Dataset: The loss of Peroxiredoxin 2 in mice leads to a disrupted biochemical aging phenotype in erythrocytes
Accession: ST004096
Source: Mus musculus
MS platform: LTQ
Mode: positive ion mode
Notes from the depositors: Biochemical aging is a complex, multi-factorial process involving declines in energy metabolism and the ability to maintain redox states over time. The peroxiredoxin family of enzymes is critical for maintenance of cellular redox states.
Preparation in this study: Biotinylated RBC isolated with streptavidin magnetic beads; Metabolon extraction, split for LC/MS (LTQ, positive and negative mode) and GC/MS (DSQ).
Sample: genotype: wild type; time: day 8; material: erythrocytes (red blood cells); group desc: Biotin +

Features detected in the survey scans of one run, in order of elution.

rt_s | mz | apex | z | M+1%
244 | 332.0 | 1.2e4 | - | -
244 | 561.9 | 1.2e4 | - | -
244 | 453.2 | 9.0e3 | - | -
244 | 254.1 | 3.3e4 | - | -
244 | 390.5 | 1.1e4 | - | -
244 | 263.1 | 1.1e4 | - | -
245 | 410.5 | 2.5e4 | - | -
245 | 268.1 | 2.1e4 | - | -
245 | 409.6 | 1.2e4 | - | -
245 | 140.2 | 2.3e4 | - | -
245 | 118.2 | 2.3e4 | - | -
245 | 116.2 | 2.1e4 | - | -
245 | 126.2 | 1.4e4 | - | -
245 | 276.1 | 1.4e4 | - | -
245 | 291.1 | 1.1e4 | - | -
246 | 577.5 | 3.1e4 | 1 | 13
246 | 298.1 | 2.4e4 | - | -
246 | 337.0 | 1.1e4 | - | -
246 | 568.6 | 9.4e3 | - | -
246 | 155.1 | 3.5e4 | - | -
247 | 260.0 | 1.7e4 | - | -
247 | 599.3 | 1.9e4 | 1 | 29
247 | 412.5 | 1.2e4 | - | -
248 | 356.1 | 5.1e4 | 1 | 28
248 | 287.0 | 1.7e4 | - | -
248 | 606.4 | 1.2e4 | - | -
249 | 270.0 | 2.5e4 | - | -
249 | 414.2 | 1.1e4 | - | -
249 | 286.1 | 1.9e4 | - | -
249 | 476.4 | 1.1e4 | - | -
249 | 621.3 | 2.2e4 | - | -
249 | 138.2 | 2.1e4 | - | -
249 | 368.2 | 1.7e4 | - | -
249 | 363.1 | 1.7e4 | - | -
249 | 369.3 | 1.4e4 | - | -
249 | 420.1 | 1.1e4 | - | -
250 | 810.6 | 1.4e4 | - | -
250 | 277.1 | 1.3e4 | - | -
250 | 453.2 | 1.3e4 | - | -
250 | 322.4 | 1.1e4 | - | -
250 | 812.0 | 9.7e3 | - | -
250 | 364.1 | 8.9e3 | - | -
250 | 342.1 | 1.2e4 | - | -
250 | 425.6 | 1.2e4 | - | -
251 | 253.1 | 3.4e4 | - | -
251 | 406.5 | 1.4e4 | - | -
251 | 343.1 | 1.3e4 | - | -
251 | 575.0 | 1.3e4 | 1 | 32
251 | 348.2 | 1.0e4 | - | -
251 | 344.1 | 9.9e3 | - | -
251 | 403.3 | 9.9e3 | - | -
251 | 255.0 | 5.5e4 | - | -
251 | 411.3 | 3.8e4 | - | -
251 | 405.5 | 3.1e4 | - | -
251 | 226.1 | 3.0e4 | - | -
251 | 605.1 | 1.6e4 | - | -
251 | 323.3 | 1.5e4 | - | -
251 | 326.1 | 1.3e4 | - | -
251 | 337.0 | 9.1e3 | - | -
251 | 410.7 | 1.9e4 | - | -
251 | 384.5 | 1.2e4 | - | -
251 | 643.4 | 1.2e4 | - | -
251 | 387.5 | 1.2e4 | - | -
251 | 502.1 | 9.8e3 | - | -
251 | 404.2 | 9.5e3 | - | -
252 | 194.3 | 6.0e4 | - | -
252 | 315.1 | 2.7e4 | - | -
252 | 249.2 | 1.6e4 | - | -
252 | 434.9 | 1.0e4 | - | -
252 | 435.7 | 1.0e4 | - | -
252 | 345.2 | 1.0e4 | - | -
252 | 390.2 | 3.0e4 | - | -
252 | 408.8 | 1.4e4 | - | -
252 | 385.2 | 1.3e4 | - | -
252 | 441.3 | 1.0e4 | - | -
253 | 242.1 | 2.6e4 | - | -
253 | 392.1 | 2.4e4 | - | -
253 | 412.4 | 1.7e4 | - | -
253 | 328.2 | 1.3e4 | - | -
253 | 389.2 | 9.0e3 | - | -
253 | 393.2 | 1.3e4 | - | -
253 | 334.1 | 1.0e4 | - | -
254 | 670.4 | 4.1e4 | - | -
254 | 593.1 | 3.6e4 | 1 | 29
254 | 346.1 | 1.5e4 | - | -
254 | 367.3 | 1.3e4 | - | -
254 | 337.8 | 1.2e4 | - | -
254 | 672.2 | 1.2e4 | - | -
254 | 372.9 | 2.4e4 | - | -
254 | 455.0 | 1.8e4 | 1 | 41
254 | 310.2 | 1.5e4 | - | -
254 | 650.3 | 1.1e4 | - | -
254 | 447.7 | 9.6e3 | - | -
254 | 446.9 | 9.0e3 | - | -
255 | 450.2 | 1.7e4 | - | -
255 | 468.9 | 1.3e4 | 1 | 48
255 | 476.2 | 1.2e4 | - | -
255 | 946.2 | 1.1e4 | 1 | 64
255 | 374.2 | 9.0e3 | - | -
255 | 316.1 | 1.4e4 | - | -
255 | 353.1 | 1.0e4 | - | -
255 | 446.0 | 8.9e3 | - | -
256 | 355.1 | 3.4e4 | - | -
256 | 399.3 | 1.3e4 | - | -
256 | 429.2 | 1.1e4 | 1 | 38
256 | 132.2 | 2.3e4 | - | -
256 | 479.1 | 1.5e4 | - | -
256 | 377.1 | 1.4e4 | - | -
256 | 946.7 | 1.2e4 | - | -
256 | 466.3 | 9.0e3 | - | -
257 | 666.3 | 1.3e4 | 1 | 53
257 | 174.1 | 5.5e4 | - | -
257 | 157.1 | 4.4e4 | - | -
257 | 208.1 | 4.2e4 | - | -
257 | 311.2 | 1.4e4 | - | -
257 | 300.1 | 2.2e4 | - | -
257 | 264.1 | 2.0e4 | - | -
257 | 390.3 | 1.8e4 | - | -
257 | 294.1 | 1.8e4 | - | -
257 | 493.6 | 1.7e4 | 1 | 36
257 | 156.2 | 1.4e4 | - | -
257 | 372.2 | 1.2e4 | - | -
257 | 333.0 | 1.2e4 | - | -
257 | 495.2 | 9.3e3 | - | -
257 | 521.1 | 9.2e3 | - | -
258 | 394.4 | 6.5e4 | - | -
258 | 315.1 | 2.3e4 | - | -
258 | 331.1 | 2.1e4 | - | -
258 | 303.1 | 1.3e4 | - | -
258 | 368.2 | 1.0e4 | - | -
259 | 411.1 | 4.0e4 | - | -
259 | 329.9 | 2.9e4 | - | -
259 | 142.2 | 1.2e4 | - | -
259 | 323.0 | 1.1e4 | - | -
259 | 503.3 | 8.9e3 | - | -
259 | 448.2 | 3.2e4 | 1 | 38
259 | 508.3 | 1.8e4 | - | -
259 | 336.7 | 1.3e4 | - | -
259 | 422.1 | 1.3e4 | - | -
259 | 413.9 | 1.1e4 | - | -
260 | 282.1 | 1.6e4 | - | -
260 | 104.2 | 4.9e4 | - | -
260 | 453.9 | 3.3e4 | - | -
260 | 523.1 | 3.2e4 | 1 | 25
260 | 410.4 | 2.8e4 | - | -
260 | 259.2 | 2.7e4 | - | -
260 | 811.0 | 2.3e4 | 1 | 64
260 | 413.0 | 1.9e4 | 1 | 29
260 | 455.1 | 1.7e4 | - | -
260 | 431.2 | 1.7e4 | - | -
260 | 496.1 | 1.4e4 | 1 | 41
260 | 357.2 | 1.4e4 | - | -
260 | 345.3 | 1.3e4 | - | -
260 | 423.1 | 1.3e4 | - | -
260 | 433.3 | 1.1e4 | - | -
260 | 439.9 | 9.3e3 | - | -
260 | 445.3 | 9.5e3 | - | -
261 | 117.2 | 2.0e4 | - | -
261 | 527.7 | 1.3e4 | - | -
261 | 537.8 | 2.0e4 | - | -
261 | 407.6 | 1.1e4 | - | -
261 | 308.8 | 1.0e4 | - | -
261 | 533.1 | 9.6e3 | - | -
261 | 363.0 | 9.1e3 | - | -
262 | 309.1 | 1.4e4 | - | -
262 | 362.0 | 1.3e4 | - | -
262 | 542.3 | 1.2e4 | 1 | 56
262 | 113.2 | 1.1e4 | - | -
263 | 154.2 | 1.6e4 | - | -
263 | 557.4 | 1.5e4 | 1 | 39
263 | 344.2 | 1.0e4 | - | -
263 | 552.0 | 1.0e4 | - | -
263 | 370.3 | 9.2e3 | - | -
263 | 567.0 | 2.2e4 | 1 | 42
263 | 322.9 | 1.1e4 | - | -
263 | 549.7 | 9.5e3 | - | -
263 | 555.6 | 9.4e3 | - | -
264 | 567.4 | 2.4e4 | 1 | 39
264 | 528.3 | 9.0e3 | - | -
265 | 412.0 | 1.9e4 | - | -
265 | 266.1 | 1.2e4 | - | -
265 | 618.1 | 1.1e4 | 1 | 61
265 | 394.5 | 6.7e4 | - | -
265 | 382.1 | 4.4e4 | - | -
265 | 387.2 | 3.4e4 | - | -
265 | 581.9 | 2.1e4 | 1 | 9
266 | 232.0 | 3.6e4 | - | -
266 | 281.1 | 2.5e4 | - | -
266 | 346.0 | 1.9e4 | - | -
266 | 303.1 | 1.4e4 | - | -
266 | 338.1 | 3.2e4 | - | -
266 | 193.1 | 2.9e4 | - | -
266 | 329.3 | 2.7e4 | - | -
266 | 343.2 | 2.3e4 | - | -
266 | 409.9 | 2.1e4 | - | -
266 | 596.2 | 1.8e4 | - | -
266 | 323.6 | 1.7e4 | - | -
266 | 375.3 | 1.4e4 | - | -
266 | 373.3 | 1.0e4 | - | -
266 | 596.9 | 9.7e3 | - | -
266 | 231.0 | 5.7e4 | - | -
266 | 810.6 | 1.6e4 | - | -
266 | 353.4 | 1.1e4 | - | -
266 | 522.9 | 9.4e3 | - | -
267 | 175.0 | 5.9e4 | - | -
267 | 611.3 | 1.5e4 | - | -
267 | 456.1 | 1.5e4 | - | -
267 | 466.3 | 1.1e4 | - | -
268 | 426.1 | 7.9e4 | 1 | 18
268 | 431.3 | 3.0e4 | 1 | 40
268 | 504.1 | 1.3e4 | - | -
268 | 347.2 | 3.0e4 | - | -
268 | 348.2 | 1.7e4 | - | -
268 | 352.3 | 1.6e4 | - | -
268 | 330.9 | 1.5e4 | - | -
268 | 415.4 | 9.2e3 | - | -
268 | 435.4 | 1.1e4 | - | -
268 | 346.3 | 1.0e4 | - | -
269 | 634.8 | 1.3e4 | - | -
269 | 125.2 | 1.2e4 | - | -
269 | 640.5 | 1.2e4 | - | -
269 | 349.2 | 1.0e4 | - | -
269 | 467.3 | 8.9e3 | - | -
269 | 220.0 | 4.3e4 | - | -
269 | 192.0 | 3.3e4 | - | -
269 | 476.4 | 1.1e4 | 1 | 45
270 | 407.4 | 1.3e4 | - | -
270 | 319.4 | 1.2e4 | - | -
270 | 810.1 | 1.0e4 | - | -
270 | 403.3 | 9.6e3 | - | -
270 | 811.0 | 1.8e4 | - | -
270 | 634.2 | 9.9e3 | - | -
270 | 339.3 | 9.0e3 | - | -
271 | 503.5 | 1.3e4 | - | -
271 | 384.2 | 1.2e4 | - | -
271 | 408.3 | 1.1e4 | - | -
271 | 685.0 | 1.0e4 | - | -
271 | 337.4 | 1.0e4 | - | -
271 | 470.2 | 5.7e4 | 1 | 26
271 | 475.3 | 2.5e4 | - | -
271 | 115.1 | 2.2e4 | - | -
271 | 409.1 | 2.0e4 | - | -
271 | 390.4 | 1.2e4 | - | -
271 | 514.3 | 1.6e4 | - | -
271 | 517.9 | 1.2e4 | - | -
271 | 507.2 | 1.1e4 | - | -
271 | 352.1 | 9.7e3 | - | -
272 | 394.4 | 7.5e4 | - | -
272 | 304.1 | 1.6e4 | - | -
272 | 291.2 | 1.3e4 | - | -
272 | 241.1 | 2.3e4 | - | -
272 | 290.1 | 1.7e4 | - | -
273 | 236.0 | 3.5e4 | - | -
273 | 122.2 | 1.2e4 | - | -
273 | 540.1 | 1.6e4 | - | -
273 | 541.2 | 9.4e3 | - | -
274 | 233.2 | 4.4e4 | - | -
274 | 383.2 | 2.0e4 | - | -
274 | 412.5 | 1.8e4 | - | -
274 | 321.1 | 1.6e4 | - | -
274 | 811.8 | 1.3e4 | - | -
274 | 550.8 | 1.9e4 | - | -
274 | 433.4 | 1.4e4 | - | -
275 | 210.0 | 6.3e4 | - | -
275 | 208.2 | 4.8e4 | - | -
275 | 254.1 | 2.5e4 | - | -
275 | 557.5 | 1.1e4 | - | -
275 | 365.2 | 1.0e4 | - | -
275 | 552.4 | 1.0e4 | - | -
275 | 437.0 | 9.6e3 | - | -
275 | 547.3 | 9.3e3 | - | -
275 | 267.3 | 3.5e4 | - | -
275 | 562.1 | 1.9e4 | 1 | 57
275 | 237.1 | 1.6e4 | - | -
275 | 289.1 | 1.6e4 | - | -
275 | 433.9 | 1.4e4 | - | -
275 | 551.2 | 1.2e4 | - | -
275 | 548.5 | 1.0e4 | - | -
275 | 619.2 | 9.1e3 | 1 | 49
275 | 292.0 | 1.6e4 | - | -
275 | 558.3 | 1.5e4 | - | -
275 | 393.1 | 1.2e4 | - | -
275 | 453.1 | 1.1e4 | - | -
275 | 371.2 | 1.1e4 | - | -
275 | 368.5 | 9.8e3 | - | -
276 | 391.0 | 7.0e4 | - | -
276 | 514.2 | 6.6e4 | 1 | 31
276 | 388.2 | 5.0e4 | - | -
276 | 372.3 | 1.7e4 | - | -
276 | 374.2 | 1.6e4 | - | -
276 | 465.3 | 1.3e4 | - | -
276 | 569.4 | 1.2e4 | - | -
276 | 386.2 | 1.1e4 | - | -
276 | 570.2 | 9.8e3 | - | -
276 | 536.1 | 9.5e3 | 1 | 51
276 | 286.1 | 1.9e4 | - | -
276 | 306.1 | 1.9e4 | - | -
276 | 312.2 | 1.9e4 | - | -
276 | 340.3 | 1.2e4 | - | -
276 | 320.2 | 9.7e3 | - | -
276 | 568.8 | 9.3e3 | - | -
276 | 523.2 | 8.9e3 | - | -
277 | 284.2 | 4.8e4 | - | -
277 | 411.1 | 4.1e4 | - | -
277 | 147.2 | 3.9e4 | - | -
277 | 285.2 | 2.8e4 | - | -
277 | 584.1 | 2.6e4 | - | -
277 | 288.0 | 1.6e4 | - | -
277 | 311.2 | 1.4e4 | - | -
277 | 326.3 | 1.2e4 | - | -
277 | 586.4 | 9.5e3 | - | -
277 | 567.1 | 8.9e3 | - | -
277 | 431.3 | 2.1e4 | - | -
277 | 596.0 | 1.7e4 | 1 | 49
277 | 328.1 | 1.6e4 | - | -
277 | 425.4 | 1.5e4 | - | -
277 | 428.2 | 1.0e4 | - | -
277 | 313.2 | 4.4e4 | - | -
277 | 270.2 | 3.7e4 | - | -
277 | 606.9 | 2.7e4 | 1 | 34
277 | 373.1 | 2.4e4 | - | -
277 | 643.9 | 2.0e4 | - | -
277 | 430.1 | 1.8e4 | - | -
277 | 323.2 | 1.7e4 | - | -
277 | 399.2 | 1.7e4 | - | -
277 | 346.2 | 1.5e4 | - | -
277 | 649.1 | 1.5e4 | - | -
277 | 318.1 | 1.4e4 | - | -
277 | 420.1 | 1.3e4 | - | -
277 | 593.1 | 1.2e4 | - | -
277 | 415.2 | 1.2e4 | - | -
277 | 414.2 | 1.2e4 | - | -
277 | 588.7 | 1.2e4 | 1 | 48
277 | 424.1 | 1.1e4 | - | -
277 | 601.8 | 9.5e3 | - | -
278 | 418.3 | 4.3e4 | - | -
278 | 335.2 | 2.4e4 | - | -
278 | 410.3 | 2.3e4 | - | -
278 | 322.2 | 2.2e4 | - | -
278 | 402.4 | 2.0e4 | - | -
278 | 398.1 | 1.9e4 | - | -
278 | 360.2 | 1.9e4 | - | -
278 | 416.1 | 1.5e4 | - | -
278 | 345.1 | 1.5e4 | - | -
278 | 642.2 | 1.4e4 | - | -
278 | 358.3 | 1.3e4 | - | -
278 | 646.0 | 1.3e4 | - | -
278 | 618.6 | 1.1e4 | - | -
278 | 422.2 | 1.0e4 | - | -
278 | 400.1 | 9.7e3 | - | -
278 | 452.2 | 9.1e3 | - | -
278 | 207.0 | 5.1e4 | - | -
278 | 617.9 | 2.5e4 | - | -
279 | 261.1 | 3.5e4 | - | -
279 | 617.2 | 2.8e4 | - | -
279 | 810.4 | 1.7e4 | - | -
279 | 266.1 | 1.2e4 | - | -
279 | 680.1 | 8.9e3 | - | -
279 | 459.0 | 8.9e3 | - | -
279 | 628.1 | 2.5e4 | - | -
279 | 629.1 | 1.7e4 | - | -
279 | 623.3 | 1.1e4 | - | -
279 | 625.8 | 1.0e4 | - | -
279 | 319.2 | 9.9e3 | - | -
279 | 502.3 | 9.7e3 | - | -
279 | 639.1 | 2.9e4 | - | -
280 | 208.1 | 3.9e4 | - | -
280 | 650.1 | 3.4e4 | 1 | 29
280 | 523.9 | 2.7e4 | - | -
280 | 640.3 | 2.1e4 | - | -
280 | 412.6 | 1.4e4 | - | -
280 | 305.2 | 1.3e4 | - | -
280 | 514.9 | 1.2e4 | - | -
280 | 485.4 | 1.0e4 | - | -
280 | 490.1 | 1.0e4 | - | -
280 | 403.3 | 9.6e3 | - | -
280 | 635.8 | 9.5e3 | - | -
280 | 520.8 | 9.0e3 | - | -
280 | 524.6 | 1.6e4 | - | -
280 | 529.1 | 1.5e4 | - | -
280 | 633.1 | 1.4e4 | - | -
280 | 525.7 | 1.1e4 | - | -
280 | 369.1 | 1.1e4 | - | -
280 | 506.5 | 1.1e4 | - | -
281 | 241.1 | 4.2e4 | - | -
281 | 240.0 | 3.3e4 | - | -
281 | 661.1 | 3.2e4 | 1 | 48
281 | 518.6 | 1.1e4 | - | -
281 | 530.1 | 1.1e4 | - | -
281 | 648.8 | 1.0e4 | - | -
281 | 462.8 | 9.9e3 | - | -
281 | 542.3 | 5.0e4 | 1 | 16
281 | 245.1 | 4.8e4 | - | -
281 | 281.9 | 3.2e4 | - | -
281 | 533.5 | 2.4e4 | - | -
281 | 672.0 | 2.2e4 | - | -
281 | 534.3 | 1.6e4 | - | -
281 | 527.2 | 1.1e4 | - | -
281 | 652.4 | 9.0e3 | - | -
281 | 683.2 | 5.3e4 | - | -
